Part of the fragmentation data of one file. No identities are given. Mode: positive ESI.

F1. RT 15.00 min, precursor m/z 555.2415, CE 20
555.240 [100]

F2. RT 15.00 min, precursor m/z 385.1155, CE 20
95.049 [100]
209.081 [75]
209.115 [47]
385.119 [10]
209.137 [9]
191.143 [7]
191.107 [4]
209.154 [4]
141.018 [4]
114.066 [4]

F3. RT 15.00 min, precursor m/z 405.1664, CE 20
229.134 [100]
405.167 [75]
207.017 [18]
229.083 [7]
232.064 [6]
381.960 [3]

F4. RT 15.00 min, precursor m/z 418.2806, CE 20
418.280 [100]
139.075 [4]
241.107 [3]
395.007 [3]
313.096 [3]
60.081 [2]
330.226 [2]
286.144 [2]
279.158 [2]
302.036 [2]

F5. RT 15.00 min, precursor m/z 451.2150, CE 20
451.216 [100]
293.033 [6]
275.125 [5]
335.044 [4]
178.224 [4]
275.090 [3]
275.053 [3]
311.044 [2]
275.140 [2]
295.086 [2]

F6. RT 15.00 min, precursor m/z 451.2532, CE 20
451.252 [100]
275.162 [2]
275.091 [2]
275.140 [2]
359.975 [1]
133.082 [1]
293.031 [1]
445.759 [1]
91.078 [1]
347.876 [1]

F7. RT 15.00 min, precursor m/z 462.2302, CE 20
462.233 [100]
439.074 [53]
421.063 [40]
286.201 [9]
444.118 [7]
382.059 [6]
178.226 [6]
422.067 [4]
227.128 [4]
85.028 [4]

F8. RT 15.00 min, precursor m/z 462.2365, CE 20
462.234 [100]
421.065 [8]
227.128 [5]
439.074 [5]
85.029 [4]
178.227 [2]
288.706 [2]
373.356 [2]
88.979 [2]
274.734 [2]

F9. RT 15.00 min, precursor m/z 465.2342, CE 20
465.232 [100]
367.705 [2]
50.972 [2]
139.933 [2]
122.161 [2]
360.692 [2]
153.888 [2]
273.038 [1]
392.377 [1]
177.104 [1]

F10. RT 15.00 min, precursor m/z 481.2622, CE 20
481.262 [100]
305.101 [3]
406.177 [2]
245.165 [2]
376.422 [1]
305.138 [1]
188.797 [1]
322.176 [1]
305.185 [1]
141.126 [1]

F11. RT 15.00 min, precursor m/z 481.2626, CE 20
481.262 [100]
440.034 [18]
360.077 [17]
342.066 [13]
458.045 [11]
305.157 [5]
441.035 [3]
361.075 [3]
304.154 [2]
434.866 [2]

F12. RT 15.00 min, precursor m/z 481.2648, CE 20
481.262 [100]
245.165 [7]
178.226 [3]
304.155 [3]
305.157 [3]
305.100 [3]
305.186 [3]
396.062 [2]
204.073 [2]
431.123 [2]

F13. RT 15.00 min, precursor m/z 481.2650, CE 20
481.262 [100]
305.158 [4]
305.100 [2]
304.156 [2]
305.186 [2]
203.070 [2]
245.166 [2]
365.129 [2]
204.073 [2]
130.898 [1]

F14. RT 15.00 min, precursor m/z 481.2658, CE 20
481.263 [100]
245.165 [4]
305.186 [3]
429.918 [3]
304.139 [2]
415.267 [2]
73.927 [2]
423.998 [2]
89.968 [2]
258.974 [2]

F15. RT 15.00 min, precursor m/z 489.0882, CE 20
489.088 [100]
402.056 [22]
313.106 [5]
400.040 [2]
213.124 [2]
323.092 [2]
80.940 [2]
418.994 [2]
313.069 [2]
309.991 [2]

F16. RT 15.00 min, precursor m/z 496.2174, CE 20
267.138 [100]
285.148 [63]
477.390 [9]
107.049 [8]
103.914 [8]
346.385 [7]
363.807 [6]
177.165 [5]
207.871 [4]
67.017 [4]

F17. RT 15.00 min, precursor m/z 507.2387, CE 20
507.238 [100]
348.991 [14]
285.134 [11]
178.225 [7]
418.924 [6]
331.163 [6]
330.980 [6]
204.771 [6]
323.090 [5]
249.186 [5]

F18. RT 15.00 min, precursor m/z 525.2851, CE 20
525.289 [100]
367.109 [3]
385.711 [2]
360.336 [2]
275.949 [2]
427.370 [2]
138.873 [2]
276.793 [2]
234.215 [2]

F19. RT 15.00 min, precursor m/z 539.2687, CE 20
539.268 [100]
261.259 [2]
404.143 [2]
185.066 [2]
367.407 [2]
382.301 [1]
139.094 [1]
76.980 [1]
203.827 [1]

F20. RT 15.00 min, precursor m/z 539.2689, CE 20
539.268 [100]
178.228 [4]
491.314 [2]
174.210 [2]
429.251 [1]
102.017 [1]
240.975 [1]
344.316 [1]
313.814 [1]
266.952 [1]

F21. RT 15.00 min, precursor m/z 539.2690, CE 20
539.268 [100]
178.226 [2]
482.215 [2]
198.208 [2]
263.145 [2]
364.881 [2]
206.995 [2]
264.895 [2]
469.653 [2]
148.105 [2]

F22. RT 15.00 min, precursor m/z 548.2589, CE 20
548.260 [100]
170.092 [3]
89.060 [2]
502.449 [2]
133.086 [2]
316.845 [2]
355.195 [2]
455.067 [2]
344.128 [2]
290.853 [2]

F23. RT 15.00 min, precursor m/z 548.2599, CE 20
548.260 [100]
178.228 [3]
170.092 [3]
372.113 [3]
88.949 [2]
502.361 [2]
414.668 [2]
439.994 [2]
202.900 [1]
147.893 [1]

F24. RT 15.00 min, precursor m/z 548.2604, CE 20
548.261 [100]
170.092 [3]
208.918 [2]
178.230 [2]
80.032 [1]
190.086 [1]
341.362 [1]
127.853 [1]
432.209 [1]
131.941 [1]

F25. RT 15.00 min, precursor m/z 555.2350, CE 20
555.240 [100]
428.136 [5]
256.307 [5]
457.102 [5]
274.232 [4]
480.547 [4]
244.031 [4]
276.114 [4]
209.216 [3]

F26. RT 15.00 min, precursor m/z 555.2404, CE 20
555.241 [100]
428.705 [5]
469.693 [5]
161.102 [4]
254.114 [4]
80.063 [4]
97.997 [4]
401.407 [3]
178.828 [2]

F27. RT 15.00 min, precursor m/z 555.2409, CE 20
555.240 [100]
551.990 [8]
192.035 [7]
157.892 [7]
186.819 [7]
95.988 [6]
239.099 [6]
237.285 [6]
445.508 [6]
358.921 [6]

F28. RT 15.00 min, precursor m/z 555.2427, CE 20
555.239 [100]
239.944 [6]
454.344 [6]
209.053 [5]
409.105 [5]
387.714 [5]
191.869 [5]
295.708 [5]
420.227 [4]
185.908 [4]

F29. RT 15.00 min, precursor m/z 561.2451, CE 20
561.250 [100]
146.936 [3]
465.034 [3]
250.947 [2]
192.900 [2]
342.227 [2]
544.873 [2]
414.247 [2]
384.084 [2]
386.117 [2]

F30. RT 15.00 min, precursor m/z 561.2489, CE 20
561.250 [100]
178.228 [7]
382.651 [3]
195.938 [3]
483.366 [3]
312.955 [3]
358.951 [3]
301.305 [3]
394.137 [3]
534.528 [2]

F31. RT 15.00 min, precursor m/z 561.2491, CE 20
561.249 [100]
414.824 [2]
421.782 [2]
534.166 [2]
532.528 [1]
395.661 [1]
461.357 [1]
78.913 [1]
148.196 [1]
502.067 [1]

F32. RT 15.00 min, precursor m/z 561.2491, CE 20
561.250 [100]
178.226 [4]
338.839 [3]
269.811 [3]
297.861 [3]
175.103 [3]
328.836 [3]
141.956 [3]
470.314 [3]
195.056 [3]

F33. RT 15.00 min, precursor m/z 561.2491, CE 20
561.250 [100]
114.066 [3]
90.071 [3]
230.163 [3]
418.750 [3]
67.011 [3]
222.857 [2]
93.996 [2]
68.004 [1]

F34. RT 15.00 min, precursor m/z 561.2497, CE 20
561.250 [100]
432.359 [7]
102.958 [7]
525.661 [7]
99.998 [7]
206.980 [7]
119.876 [7]
128.168 [7]
157.972 [7]
239.802 [7]

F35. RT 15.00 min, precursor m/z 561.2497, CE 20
561.250 [100]
178.224 [9]
324.758 [5]
153.964 [4]
189.208 [4]
478.694 [4]
57.987 [4]
237.267 [4]
160.093 [4]
339.813 [4]

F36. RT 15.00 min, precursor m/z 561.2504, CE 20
561.250 [100]
178.225 [8]
165.153 [3]
308.276 [3]
114.027 [3]
238.031 [3]
67.985 [3]
175.050 [2]
420.251 [2]
362.859 [2]

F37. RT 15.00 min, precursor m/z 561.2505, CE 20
561.250 [100]
178.215 [5]
387.990 [4]
277.025 [4]
341.808 [4]
103.118 [4]
173.885 [4]
126.046 [4]
373.382 [4]
273.760 [4]

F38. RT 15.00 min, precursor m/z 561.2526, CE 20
561.251 [100]
180.802 [3]
340.306 [3]
511.039 [3]
501.127 [3]
104.137 [3]
515.250 [3]
353.739 [3]
331.059 [2]
463.654 [2]

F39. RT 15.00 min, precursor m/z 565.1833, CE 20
389.153 [100]
178.228 [3]

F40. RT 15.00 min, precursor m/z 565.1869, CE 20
389.153 [100]
178.226 [4]

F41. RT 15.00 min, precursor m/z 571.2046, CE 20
571.205 [100]
483.149 [2]
441.997 [2]
376.386 [1]
271.947 [1]
59.988 [1]
303.106 [1]
513.199 [1]
450.403 [1]
527.337 [1]

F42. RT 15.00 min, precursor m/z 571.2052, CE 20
571.205 [100]
483.148 [3]
251.022 [2]
152.846 [2]
566.704 [2]
486.844 [2]
398.268 [2]
352.958 [2]
249.301 [2]
165.169 [2]

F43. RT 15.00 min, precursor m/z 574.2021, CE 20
574.205 [100]
266.107 [4]
426.795 [2]
453.980 [2]
456.500 [2]
521.648 [2]
465.021 [2]
102.940 [2]
383.244 [1]
369.803 [1]

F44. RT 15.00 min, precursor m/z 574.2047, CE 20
574.205 [100]
206.231 [2]
292.953 [2]
454.094 [2]
498.116 [2]
105.915 [2]
103.896 [2]
250.987 [2]
195.033 [2]
434.314 [2]

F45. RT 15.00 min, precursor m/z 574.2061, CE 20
574.205 [100]
266.108 [2]
114.948 [2]
423.299 [2]
502.043 [2]
203.155 [2]
120.905 [2]
423.342 [2]
80.893 [1]
102.984 [1]

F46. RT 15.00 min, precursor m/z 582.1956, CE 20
406.164 [100]
582.196 [22]
406.118 [4]

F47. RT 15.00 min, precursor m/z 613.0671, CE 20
437.035 [100]
339.068 [34]
455.046 [32]
437.148 [19]
357.078 [4]
415.091 [4]

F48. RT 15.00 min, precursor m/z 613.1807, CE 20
437.149 [100]
415.092 [16]
255.054 [7]
355.072 [6]
299.081 [5]
417.969 [5]
455.045 [5]
539.640 [5]
207.257 [5]
493.696 [5]

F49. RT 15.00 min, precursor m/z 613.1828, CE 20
437.149 [100]
415.092 [18]
355.071 [6]
257.069 [5]
255.055 [4]

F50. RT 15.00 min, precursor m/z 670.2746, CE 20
114.066 [100]
432.133 [16]
494.064 [8]
221.140 [7]
459.169 [5]

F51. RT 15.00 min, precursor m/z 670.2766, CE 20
114.066 [100]
432.133 [13]
459.169 [6]
494.066 [6]
221.140 [6]

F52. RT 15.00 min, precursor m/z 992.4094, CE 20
366.118 [100]
111.026 [36]
190.086 [35]
140.053 [16]
178.212 [11]
161.060 [10]
301.071 [10]
476.136 [8]
214.902 [6]
617.209 [6]

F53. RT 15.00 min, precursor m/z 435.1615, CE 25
259.097 [100]
163.076 [76]
255.054 [73]
61.040 [71]
181.086 [52]
237.044 [18]
277.036 [15]
273.065 [14]
391.124 [9]
301.073 [8]

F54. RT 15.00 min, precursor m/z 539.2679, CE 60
481.262 [100]
539.267 [6]
437.236 [3]
248.061 [3]

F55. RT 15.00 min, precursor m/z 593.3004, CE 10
593.301 [100]
288.135 [18]
355.071 [18]
260.141 [7]
515.263 [7]
168.140 [6]
343.068 [6]
473.555 [6]
401.220 [6]
137.102 [5]

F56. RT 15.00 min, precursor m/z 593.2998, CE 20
288.135 [100]
260.140 [44]
401.219 [17]
459.257 [16]
355.070 [16]
228.134 [9]
289.138 [8]
593.301 [7]
515.263 [7]
284.161 [7]

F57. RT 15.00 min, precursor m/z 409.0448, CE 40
225.044 [100]
251.023 [94]
269.034 [81]
207.033 [34]
243.055 [18]
233.013 [10]
121.018 [7]
178.229 [7]
197.012 [6]
103.007 [5]

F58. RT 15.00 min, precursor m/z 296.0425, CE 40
182.995 [100]
201.006 [69]
155.000 [55]
211.064 [20]
114.066 [20]
164.996 [18]
153.992 [18]
140.984 [16]
192.991 [13]
170.995 [13]

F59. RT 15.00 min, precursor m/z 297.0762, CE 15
255.054 [100]
256.014 [54]
237.044 [46]
274.025 [19]
297.076 [14]
211.064 [14]
273.065 [13]

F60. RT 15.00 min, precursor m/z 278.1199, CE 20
278.120 [100]
227.104 [58]
205.091 [27]
255.054 [27]
203.075 [27]
183.078 [25]
249.117 [25]
225.089 [23]
181.062 [19]
196.086 [16]

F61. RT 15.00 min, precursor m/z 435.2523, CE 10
435.252 [100]
435.126 [1]

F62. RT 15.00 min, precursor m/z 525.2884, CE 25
525.288 [100]

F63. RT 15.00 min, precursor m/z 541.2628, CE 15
541.262 [100]

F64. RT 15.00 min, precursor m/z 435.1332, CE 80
56.965 [100]
137.027 [31]
181.054 [28]
155.038 [24]
163.043 [16]
165.059 [14]
211.064 [13]
183.033 [12]
115.978 [11]
123.012 [11]

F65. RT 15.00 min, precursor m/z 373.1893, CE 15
114.066 [100]
312.679 [56]
313.181 [18]
281.163 [10]
122.027 [9]

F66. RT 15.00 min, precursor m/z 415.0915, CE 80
56.965 [100]
157.017 [25]
183.033 [25]
239.059 [21]
185.048 [21]
139.007 [17]
211.064 [14]
197.049 [13]
221.048 [13]
201.043 [13]

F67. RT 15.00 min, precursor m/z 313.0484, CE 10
253.016 [100]
313.048 [47]
271.027 [13]
272.063 [7]
290.073 [6]

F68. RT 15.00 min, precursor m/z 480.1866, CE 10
480.186 [100]
304.154 [8]
379.102 [4]
203.070 [3]

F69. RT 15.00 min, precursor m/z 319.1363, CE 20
319.136 [100]
261.130 [2]
236.023 [2]
255.874 [1]
278.045 [1]
295.085 [1]

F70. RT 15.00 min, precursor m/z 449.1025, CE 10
449.102 [100]
405.113 [2]
262.039 [1]
379.134 [1]

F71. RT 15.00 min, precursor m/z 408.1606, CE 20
408.161 [100]
210.087 [3]
232.133 [2]
232.097 [1]
232.117 [1]

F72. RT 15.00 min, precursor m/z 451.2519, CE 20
451.252 [100]
275.162 [5]
275.091 [5]
275.125 [5]
275.140 [4]
302.114 [1]
199.021 [1]
274.118 [1]
253.016 [1]

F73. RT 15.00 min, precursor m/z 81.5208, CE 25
56.965 [100]
63.943 [8]
79.055 [4]

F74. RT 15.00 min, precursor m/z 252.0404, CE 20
252.040 [100]
208.014 [66]
181.999 [33]
228.913 [30]
163.988 [22]
228.924 [16]
229.075 [15]
205.999 [14]
250.025 [10]
200.919 [8]

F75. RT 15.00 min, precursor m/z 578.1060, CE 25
402.073 [100]
578.105 [37]
222.074 [8]
268.025 [6]
338.111 [6]
135.055 [4]

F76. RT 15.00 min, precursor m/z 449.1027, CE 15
449.103 [100]
405.113 [9]
262.039 [8]
379.133 [7]
280.049 [5]
423.123 [3]
397.144 [1]
273.110 [1]
319.060 [1]
244.029 [1]

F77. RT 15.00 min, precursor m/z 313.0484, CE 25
253.016 [100]
271.027 [37]
235.005 [18]
199.005 [16]
209.026 [13]
180.995 [9]
227.037 [8]
85.029 [7]
191.016 [4]
271.108 [4]

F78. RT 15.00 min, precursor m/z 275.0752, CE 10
275.075 [100]
234.021 [3]
211.077 [3]
251.899 [2]
257.069 [2]
232.928 [1]
247.044 [1]
269.910 [1]
170.045 [1]
214.918 [1]

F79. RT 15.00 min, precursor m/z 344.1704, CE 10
344.170 [100]
327.201 [5]
144.065 [1]

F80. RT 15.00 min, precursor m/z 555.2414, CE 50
233.069 [100]
189.043 [56]
163.027 [47]
207.054 [43]
277.096 [37]
251.080 [20]
145.017 [16]
177.043 [12]
119.001 [12]
259.085 [11]

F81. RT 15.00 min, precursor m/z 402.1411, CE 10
402.141 [100]
150.078 [25]
384.166 [3]
282.120 [2]
378.959 [1]

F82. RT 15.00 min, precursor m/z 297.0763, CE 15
255.054 [100]
256.014 [65]
237.044 [42]
274.025 [24]
211.064 [14]
273.065 [12]
297.077 [12]
232.928 [6]

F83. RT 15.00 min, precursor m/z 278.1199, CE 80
56.965 [100]
119.002 [18]
163.028 [8]
137.012 [7]
70.981 [7]
100.991 [7]
88.991 [5]
133.017 [4]
137.027 [4]
55.018 [4]

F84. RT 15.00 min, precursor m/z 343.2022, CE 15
343.202 [100]
167.118 [1]

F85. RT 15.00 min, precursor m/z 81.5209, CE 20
56.965 [100]
79.018 [8]
79.054 [4]

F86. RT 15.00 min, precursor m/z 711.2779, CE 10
508.198 [100]
332.166 [90]
711.277 [83]
204.087 [41]
186.076 [9]

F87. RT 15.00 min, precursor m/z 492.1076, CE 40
269.080 [100]
316.075 [14]

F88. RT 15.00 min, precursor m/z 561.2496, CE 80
118.972 [100]
62.982 [80]
107.008 [78]
103.985 [70]
151.034 [66]
131.008 [51]
149.019 [45]
147.003 [40]
104.992 [35]
119.008 [31]

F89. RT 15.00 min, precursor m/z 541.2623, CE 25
541.262 [100]

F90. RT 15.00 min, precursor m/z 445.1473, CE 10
445.142 [100]
427.136 [26]
269.138 [4]
251.165 [3]
320.113 [3]
303.172 [2]
385.120 [2]
178.227 [1]

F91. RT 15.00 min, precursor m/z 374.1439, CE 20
310.145 [100]
374.143 [91]
180.102 [13]
264.157 [5]

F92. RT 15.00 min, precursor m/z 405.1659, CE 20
229.134 [100]
405.166 [65]
229.084 [4]

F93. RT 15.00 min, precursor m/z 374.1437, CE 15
374.143 [100]
310.145 [25]
180.102 [7]
264.157 [1]
294.170 [1]
198.149 [1]
350.986 [1]

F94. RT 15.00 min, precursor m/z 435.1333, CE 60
229.075 [100]
211.064 [79]
56.965 [64]
183.070 [27]
155.038 [18]
181.054 [14]
193.054 [13]
234.080 [11]
201.044 [9]
199.064 [7]

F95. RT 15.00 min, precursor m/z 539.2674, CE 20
539.268 [100]

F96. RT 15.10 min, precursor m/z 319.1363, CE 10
319.136 [100]
295.085 [9]
277.074 [6]
296.089 [4]
278.078 [3]
278.045 [3]
178.228 [2]
295.902 [2]
296.055 [1]
277.892 [1]

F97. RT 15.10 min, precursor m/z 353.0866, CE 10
177.054 [100]
353.087 [73]
293.136 [11]
178.057 [7]
195.076 [7]
177.089 [3]

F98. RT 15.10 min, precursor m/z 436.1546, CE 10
315.135 [100]
436.156 [13]
243.122 [3]

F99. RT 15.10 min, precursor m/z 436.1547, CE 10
315.135 [100]
436.158 [19]
395.007 [8]
243.123 [6]
260.130 [4]
162.816 [4]
188.138 [4]
147.015 [4]
412.969 [4]
241.873 [4]

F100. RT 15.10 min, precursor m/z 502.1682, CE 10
502.168 [100]
326.136 [42]
178.225 [5]
326.115 [3]
248.087 [2]
424.822 [2]
80.088 [2]
369.888 [2]
228.122 [2]
232.905 [2]

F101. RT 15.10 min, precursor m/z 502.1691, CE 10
502.168 [100]
326.137 [48]
461.296 [4]
136.878 [3]
163.804 [3]
180.178 [3]
316.998 [3]
188.020 [3]
216.980 [3]
453.748 [3]

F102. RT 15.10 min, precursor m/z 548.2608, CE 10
548.260 [100]
178.226 [6]
425.465 [2]
116.021 [2]
454.482 [2]
241.271 [2]
417.367 [2]
530.895 [2]
389.828 [2]
152.156 [2]

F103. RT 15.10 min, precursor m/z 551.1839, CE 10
551.184 [100]
476.151 [9]
413.076 [4]
178.228 [3]
298.053 [2]
318.179 [2]
193.815 [2]
323.158 [2]
121.156 [2]
545.696 [2]

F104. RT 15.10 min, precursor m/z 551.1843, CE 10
551.184 [100]
476.152 [9]
298.053 [3]
390.243 [3]
413.074 [3]
478.259 [3]
53.972 [3]
389.301 [2]
487.675 [2]
70.917 [2]

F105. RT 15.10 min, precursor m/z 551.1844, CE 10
551.184 [100]
476.152 [13]
533.180 [4]
325.827 [4]
66.057 [4]
336.867 [4]
321.782 [3]
433.724 [3]
329.749 [3]
218.148 [3]

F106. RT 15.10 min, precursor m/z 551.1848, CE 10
551.184 [100]
476.152 [13]
413.075 [4]
298.053 [3]
429.235 [2]
492.742 [2]
323.160 [2]
492.783 [2]
451.216 [2]
222.857 [2]

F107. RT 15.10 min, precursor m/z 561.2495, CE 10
561.249 [100]
408.366 [4]
420.144 [4]
446.944 [4]
252.051 [4]
392.850 [4]
187.169 [4]
281.219 [3]
241.254 [3]
298.692 [3]

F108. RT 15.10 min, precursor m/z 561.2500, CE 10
561.249 [100]
165.214 [1]
309.245 [1]
193.022 [1]
125.998 [1]
487.536 [1]
537.396 [1]
168.865 [1]
468.330 [1]
224.897 [1]

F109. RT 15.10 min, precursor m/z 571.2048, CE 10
571.205 [100]
178.225 [7]
232.871 [3]
204.205 [3]
115.902 [3]
202.104 [3]
257.000 [2]
175.086 [2]
169.889 [2]
509.396 [2]

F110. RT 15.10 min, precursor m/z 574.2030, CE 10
574.205 [100]
178.228 [4]
514.090 [2]
529.041 [2]
407.074 [2]
266.108 [2]
348.030 [2]
381.337 [2]
273.245 [2]
282.991 [2]

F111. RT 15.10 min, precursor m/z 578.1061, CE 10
578.106 [100]
178.227 [6]
356.071 [3]
261.176 [2]
301.039 [2]
447.253 [2]
552.992 [2]
390.245 [2]
464.050 [2]
253.982 [1]

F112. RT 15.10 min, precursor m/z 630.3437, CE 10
114.066 [100]
630.344 [48]
517.286 [9]

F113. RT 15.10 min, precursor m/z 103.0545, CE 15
103.054 [100]
95.049 [15]
88.023 [3]
84.960 [2]
56.965 [1]
97.008 [1]
61.928 [1]
97.029 [1]

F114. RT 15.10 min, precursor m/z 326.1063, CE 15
126.022 [100]
326.105 [63]
285.055 [52]
201.091 [42]
173.096 [35]
262.039 [28]
303.066 [23]
280.049 [18]
303.922 [4]
308.151 [4]

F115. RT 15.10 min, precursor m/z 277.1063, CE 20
277.105 [100]
233.070 [50]
207.054 [18]
189.044 [15]
235.169 [14]
251.081 [13]
163.028 [9]
259.115 [7]
231.174 [4]
259.133 [3]

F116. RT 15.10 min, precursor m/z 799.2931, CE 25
419.123 [100]
401.113 [63]
411.206 [47]
341.091 [31]
359.103 [24]
429.217 [17]
243.090 [13]
313.097 [12]
437.134 [10]
285.102 [9]

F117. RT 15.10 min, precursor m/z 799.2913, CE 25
419.123 [100]
401.112 [88]
411.206 [60]
341.091 [38]
359.102 [28]
429.217 [24]
313.097 [16]
437.134 [9]
247.751 [7]
402.061 [7]

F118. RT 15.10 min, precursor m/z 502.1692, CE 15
326.137 [100]
502.169 [42]

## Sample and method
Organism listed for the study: Homo sapiens
Dataset: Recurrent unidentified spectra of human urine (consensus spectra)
